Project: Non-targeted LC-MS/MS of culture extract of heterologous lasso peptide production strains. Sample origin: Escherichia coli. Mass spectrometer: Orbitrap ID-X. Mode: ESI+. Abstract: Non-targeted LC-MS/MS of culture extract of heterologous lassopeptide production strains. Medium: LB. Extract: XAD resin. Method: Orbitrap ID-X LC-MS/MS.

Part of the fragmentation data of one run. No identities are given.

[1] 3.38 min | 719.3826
{86.0964 (2) / 104.0528 (11) / 116.0705 (1) / 132.1019 (2) / 181.0973 (5) / 183.1492 (1) / 201.1057 (13) / 217.1338 (5) / 229.1009 (8) / 229.1549 (93) / 245.1287 (3) / 312.1919 (1) / 342.1848 (2) / 343.1687 (1) / 360.1949 (100)}

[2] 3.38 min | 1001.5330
{115.0864 (7) / 118.0861 (2) / 143.1178 (1) / 198.1236 (8) / 226.1187 (50) / 229.1186 (2) / 229.1549 (7) / 240.0981 (1) / 241.0820 (2) / 258.1085 (3) / 327.1664 (2) / 338.1343 (2) / 355.1611 (22) / 357.1768 (6) / 358.1616 (1) / 360.1946 (6) / 373.1722 (2) / 375.1880 (3) / 396.2249 (3) / 412.1837 (1) / 454.2296 (3) / 455.2135 (8) / 472.2398 (100) / 497.2714 (2) / 508.2394 (1) / 525.2661 (11) / 624.3343 (3) / 642.3444 (26)}

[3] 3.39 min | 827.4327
{104.0527 (6) / 129.1023 (1) / 132.1016 (1) / 181.0971 (4) / 183.1492 (3) / 201.1056 (10) / 211.1438 (1) / 217.1337 (2) / 229.1005 (8) / 229.1547 (86) / 230.1136 (3) / 244.1294 (2) / 245.1284 (2) / 266.1136 (1) / 312.1924 (2) / 342.1845 (2) / 351.2020 (4) / 360.1943 (100) / 379.1977 (1) / 468.2460 (1)}

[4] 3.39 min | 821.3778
{129.1021 (5) / 206.0812 (24) / 217.1338 (6) / 226.1188 (14) / 226.1552 (6) / 234.0763 (14) / 244.1657 (32) / 267.1168 (6) / 298.0750 (22) / 316.0853 (5) / 323.1716 (12) / 328.1656 (6) / 334.0957 (5) / 392.1660 (6) / 395.1280 (6) / 410.2046 (6) / 428.2148 (16) / 430.2303 (13) / 450.2026 (10) / 488.2863 (4) / 514.2013 (5) / 527.2820 (100) / 721.3541 (13) / 739.3655 (7) / 757.3782 (8) / 785.3526 (11) / 803.3631 (28) / 821.3796 (31)}

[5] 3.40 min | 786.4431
{86.0967 (2) / 104.0532 (6) / 129.1027 (1) / 132.1023 (1) / 139.1234 (3) / 167.1183 (2) / 181.0977 (4) / 183.1497 (2) / 195.1134 (6) / 201.1060 (11) / 211.1448 (1) / 215.1400 (2) / 217.1342 (5) / 229.1013 (8) / 229.1331 (1) / 229.1553 (80) / 244.1303 (1) / 245.1292 (5) / 312.1920 (1) / 342.1852 (2) / 360.1951 (100) / 409.2456 (2) / 427.2587 (1)}

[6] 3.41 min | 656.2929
{84.0808 (2) / 86.0964 (5) / 98.0601 (2) / 112.0756 (2) / 120.0809 (2) / 126.0550 (2) / 129.1023 (3) / 136.0757 (18) / 182.1179 (3) / 183.1495 (2) / 202.1074 (3) / 217.1186 (11) / 221.1287 (35) / 225.1600 (2) / 227.1029 (2) / 233.1288 (3) / 244.1298 (3) / 244.1658 (6) / 245.1135 (100) / 249.1237 (12) / 261.1235 (2) / 279.1709 (6) / 307.1656 (3) / 314.1714 (42) / 341.2184 (14) / 408.1770 (14) / 412.1869 (3) / 524.3061 (2)}

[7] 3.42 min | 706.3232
{84.0456 (3) / 98.0614 (5) / 126.0569 (4) / 195.1163 (3) / 198.1270 (3) / 216.1019 (8) / 217.0855 (6) / 218.0890 (2) / 226.1229 (15) / 227.1259 (6) / 234.1128 (5) / 251.1260 (10) / 252.1288 (7) / 279.1217 (5) / 280.1248 (3) / 314.1433 (3) / 323.1774 (5) / 324.1804 (4) / 331.1676 (23) / 332.1705 (16) / 341.1885 (4) / 342.1924 (3) / 428.1221 (2) / 428.1531 (3) / 428.2227 (78) / 429.1226 (3) / 429.1542 (4) / 429.2256 (100)}

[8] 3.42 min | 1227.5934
{195.1127 (19) / 201.1056 (9) / 216.0978 (8) / 217.1337 (7) / 227.1026 (26) / 229.1548 (70) / 278.1139 (15) / 296.1243 (23) / 296.1615 (26) / 324.1556 (88) / 329.1820 (7) / 340.1866 (10) / 360.1946 (73) / 393.1780 (13) / 409.2455 (18) / 437.2399 (25) / 494.2244 (9) / 522.2189 (68) / 551.2824 (25) / 607.3085 (13) / 635.3029 (75) / 652.3296 (7) / 653.3135 (9) / 670.3398 (100) / 749.3443 (15) / 850.3914 (47) / 851.3752 (22) / 868.4017 (15)}

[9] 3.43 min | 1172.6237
{159.0759 (7) / 183.1489 (39) / 199.1075 (9) / 211.1440 (30) / 215.1393 (10) / 217.1183 (41) / 226.1190 (9) / 244.1288 (10) / 268.1665 (7) / 284.1251 (13) / 286.1391 (10) / 294.1814 (19) / 296.1612 (7) / 312.1921 (77) / 318.1658 (32) / 324.1560 (11) / 341.1816 (7) / 383.1937 (8) / 415.2185 (7) / 496.2758 (7) / 498.2539 (9) / 522.2188 (7) / 528.3021 (100) / 579.3140 (6) / 597.3235 (60) / 643.3290 (7) / 670.3417 (12) / 813.4345 (25)}

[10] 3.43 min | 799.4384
{86.0964 (1) / 115.0865 (3) / 166.0532 (1) / 169.1335 (11) / 183.1492 (2) / 185.1649 (5) / 197.1283 (5) / 198.1236 (5) / 211.1449 (1) / 212.1027 (1) / 213.0871 (2) / 213.1598 (6) / 226.1187 (29) / 229.1549 (1) / 244.1290 (1) / 259.0749 (1) / 276.1016 (6) / 277.0855 (6) / 294.1120 (5) / 310.1400 (2) / 310.2125 (5) / 327.1662 (8) / 356.1274 (3) / 374.1383 (4) / 391.1647 (100) / 409.2807 (2) / 587.2844 (24) / 799.4296 (7)}

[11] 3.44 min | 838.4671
{173.1281 (4) / 181.0971 (8) / 183.1490 (5) / 199.1077 (7) / 208.1079 (14) / 209.0921 (5) / 226.1187 (7) / 268.1660 (6) / 276.1711 (10) / 278.1502 (16) / 280.1660 (5) / 296.1609 (14) / 321.1923 (8) / 322.1762 (15) / 339.2028 (11) / 367.2344 (6) / 377.2195 (4) / 391.2348 (7) / 395.2297 (8) / 403.2197 (11) / 419.2299 (5) / 482.2611 (6) / 500.2716 (100) / 599.3183 (11) / 617.3301 (6) / 698.3870 (10) / 820.4553 (17) / 838.4658 (30)}

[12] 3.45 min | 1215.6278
{127.0865 (3) / 155.0814 (12) / 185.1646 (2) / 186.1236 (6) / 197.1285 (3) / 243.1342 (2) / 247.1288 (3) / 256.1294 (6) / 284.1248 (66) / 300.1559 (4) / 351.2030 (2) / 369.2137 (20) / 383.1940 (2) / 397.2093 (43) / 468.2818 (7) / 478.2662 (2) / 496.2766 (19) / 497.2356 (3) / 582.3253 (2) / 610.3196 (13) / 625.3195 (2) / 643.3299 (100) / 644.3325 (3) / 645.3350 (2) / 709.3876 (12) / 856.4391 (58) / 858.4456 (3) / 1215.6100 (2)}
